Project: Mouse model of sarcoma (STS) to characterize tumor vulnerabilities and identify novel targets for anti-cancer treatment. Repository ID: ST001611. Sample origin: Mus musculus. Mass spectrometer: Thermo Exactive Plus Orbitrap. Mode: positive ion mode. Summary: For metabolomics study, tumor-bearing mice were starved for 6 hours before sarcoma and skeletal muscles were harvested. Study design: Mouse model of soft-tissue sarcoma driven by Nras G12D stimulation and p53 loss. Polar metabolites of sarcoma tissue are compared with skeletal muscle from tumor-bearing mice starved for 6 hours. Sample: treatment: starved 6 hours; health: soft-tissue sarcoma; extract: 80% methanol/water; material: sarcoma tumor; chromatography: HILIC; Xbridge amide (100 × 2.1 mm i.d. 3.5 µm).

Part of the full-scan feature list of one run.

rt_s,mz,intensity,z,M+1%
534,234.840,6.9e4,-,-
534,201.934,5.7e4,-,-
534,196.953,5.2e4,-,-
534,300.947,3.5e4,-,-
535,176.883,2.5e5,-,-
535,510.742,1.8e5,-,-
535,276.868,1.5e5,-,-
535,317.042,1.4e5,-,-
535,414.763,1.3e5,-,-
535,276.908,1.1e5,-,-
535,670.736,1.0e5,-,-
535,470.863,9.2e4,-,-
535,554.809,8.5e4,-,-
535,358.853,8.5e4,-,-
535,357.963,6.9e4,-,-
535,269.945,6.7e4,-,-
535,378.927,6.2e4,-,-
535,350.783,6.2e4,-,-
535,255.894,5.8e4,-,-
536,608.720,3.3e5,-,-
536,176.868,3.0e5,-,-
536,630.783,2.6e5,-,-
536,454.833,2.3e5,-,-
536,408.806,2.2e5,-,-
536,310.829,1.9e5,-,-
536,552.810,1.9e5,-,-
536,589.751,1.8e5,1,51
536,77.927,1.8e5,-,-
536,632.782,1.7e5,-,-
536,610.718,1.6e5,-,-
536,179.877,1.3e5,-,-
536,138.932,1.2e5,-,-
536,136.930,9.8e4,-,-
536,136.888,9.0e4,-,-
536,707.696,8.9e4,-,-
536,554.768,6.8e4,-,-
536,534.825,6.1e4,-,-
536,176.849,5.3e4,-,-
536,474.907,5.0e4,-,-
538,376.825,2.9e5,-,-
538,176.883,2.5e5,-,-
538,722.727,2.0e5,-,-
538,490.884,1.4e5,-,-
538,604.760,1.4e5,-,-
538,136.924,1.3e5,-,-
538,616.807,1.1e5,-,-
538,456.791,1.1e5,-,-
538,618.275,9.0e4,-,-
538,515.838,8.7e4,-,-
538,750.761,7.7e4,-,-
539,716.749,5.0e5,-,-
539,684.787,4.9e5,1,16
539,826.778,4.9e5,1,18
539,715.749,4.4e5,-,-
539,618.772,4.4e5,1,56
539,388.861,4.0e5,-,-
539,866.714,3.9e5,1,22
539,617.772,3.9e5,-,-
539,392.907,3.8e5,-,-
539,767.741,3.8e5,-,-
539,516.831,3.7e5,-,-
539,695.781,3.5e5,-,-
539,745.770,3.3e5,1,49
539,806.673,3.2e5,1,28
539,647.793,3.1e5,1,48
539,708.829,3.0e5,-,-
539,814.725,2.5e5,-,-
539,646.793,2.5e5,-,-
539,182.889,2.4e5,-,-
539,710.788,2.4e5,-,-
539,222.900,2.2e5,-,-
539,794.758,2.2e5,1,59
539,736.716,2.2e5,-,-
539,737.715,2.0e5,-,-
539,588.811,2.0e5,1,17
539,564.815,1.8e5,-,-
539,637.740,1.8e5,-,-
539,717.250,1.8e5,-,-
539,716.252,1.7e5,-,-
539,652.744,1.6e5,-,-
539,236.903,1.6e5,-,-
539,599.804,1.6e5,-,-
539,712.785,1.6e5,-,-
539,280.866,1.5e5,-,-
539,834.692,1.5e5,-,-
539,80.533,1.5e5,-,-
539,598.804,1.5e5,-,-
539,750.722,1.4e5,-,-
539,766.238,1.4e5,-,-
539,588.752,1.4e5,-,-
539,846.740,1.4e5,-,-
539,842.746,1.4e5,-,-
539,696.283,1.3e5,-,-
539,639.736,1.3e5,-,-
539,74.084,1.2e5,-,-
539,236.906,1.2e5,-,-
539,808.805,1.2e5,-,-
539,810.762,1.2e5,-,-
539,883.682,1.1e5,-,-
539,808.765,1.1e5,-,-
